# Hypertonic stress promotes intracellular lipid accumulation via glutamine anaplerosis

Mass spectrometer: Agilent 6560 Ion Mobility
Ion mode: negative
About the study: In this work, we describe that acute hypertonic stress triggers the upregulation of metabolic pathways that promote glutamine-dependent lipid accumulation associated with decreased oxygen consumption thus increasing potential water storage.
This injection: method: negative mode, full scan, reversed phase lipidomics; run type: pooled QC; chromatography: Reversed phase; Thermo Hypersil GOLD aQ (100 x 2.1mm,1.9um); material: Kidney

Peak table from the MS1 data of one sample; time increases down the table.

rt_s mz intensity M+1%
494 305.020 8.2e3 -
495 304.997 1.0e4 -
495 429.015 1.0e4 -
495 241.005 9.6e3 -
495 295.264 8.3e3 -
497 285.001 1.0e4 -
497 254.988 9.9e3 -
497 267.005 9.0e3 -
497 292.999 8.5e3 -
497 605.028 8.0e3 -
499 254.995 9.0e3 -
500 915.597 1.5e4 65
500 301.006 1.1e4 -
501 401.010 1.3e4 -
501 251.001 9.3e3 -
503 355.013 1.2e4 -
505 582.413 2.1e4 36
508 495.441 1.4e4 35
508 255.006 8.0e3 -
510 267.004 8.8e3 -
511 230.997 8.8e3 -
512 162.982 9.0e3 -
513 276.996 1.1e4 -
515 337.027 7.6e3 -
517 273.009 1.2e4 -
518 303.001 9.6e3 -
519 359.002 1.2e4 -
519 353.007 9.7e3 -
520 263.003 9.8e3 -
520 315.005 9.1e3 -
521 276.993 1.1e4 -
521 283.003 1.0e4 -
521 311.005 7.7e3 -
522 286.999 1.1e4 -
522 254.993 9.1e3 -
522 212.997 7.6e3 -
523 204.991 1.4e4 -
523 305.007 1.1e4 -
523 337.007 9.7e3 -
523 219.004 9.4e3 -
523 264.996 9.3e3 -
523 230.987 8.9e3 -
524 301.004 1.2e4 -
524 441.007 1.0e4 -
524 503.018 1.0e4 -
524 267.000 8.9e3 -
525 443.016 1.1e4 -
525 299.003 9.9e3 -
525 808.533 9.6e3 -
526 593.406 1.1e4 -
526 158.977 8.1e3 -
527 771.044 1.0e4 -
527 315.007 8.5e3 -
527 929.057 8.1e3 -
527 523.471 8.1e3 -
528 1269.763 1.7e4 83
528 173.045 1.2e4 -
528 309.003 1.1e4 -
528 649.032 9.7e3 -
528 835.049 8.8e3 85
528 825.047 8.8e3 -
528 395.243 8.7e3 -
528 315.144 8.6e3 -
529 165.019 1.7e4 -
529 185.028 1.4e4 -
529 127.039 1.1e4 -
529 245.001 9.8e3 -
529 489.272 9.7e3 -
529 459.227 9.0e3 -
530 139.006 9.6e3 -
530 409.012 9.5e3 -
530 355.285 8.4e3 -
530 373.186 8.2e3 -
530 357.190 7.8e3 -
530 481.425 7.6e3 -
531 449.018 1.1e4 -
531 673.035 1.0e4 -
531 353.010 8.5e3 -
531 359.006 8.1e3 -
531 415.232 7.7e3 -
532 407.010 9.3e3 -
532 250.994 9.3e3 -
533 834.548 1.4e4 -
533 349.007 1.0e4 -
533 347.011 8.7e3 -
535 818.552 8.4e3 -
536 483.017 1.2e4 -
536 298.994 9.3e3 -
536 337.028 8.7e3 -
536 222.999 8.3e3 -
537 241.005 1.0e4 -
537 557.026 1.0e4 -
538 273.007 9.8e3 -
538 303.006 9.7e3 -
538 251.010 8.5e3 -
539 254.987 1.0e4 -
540 267.000 9.4e3 -
541 331.004 1.2e4 -
541 180.991 1.1e4 -
541 1144.925 9.1e3 -
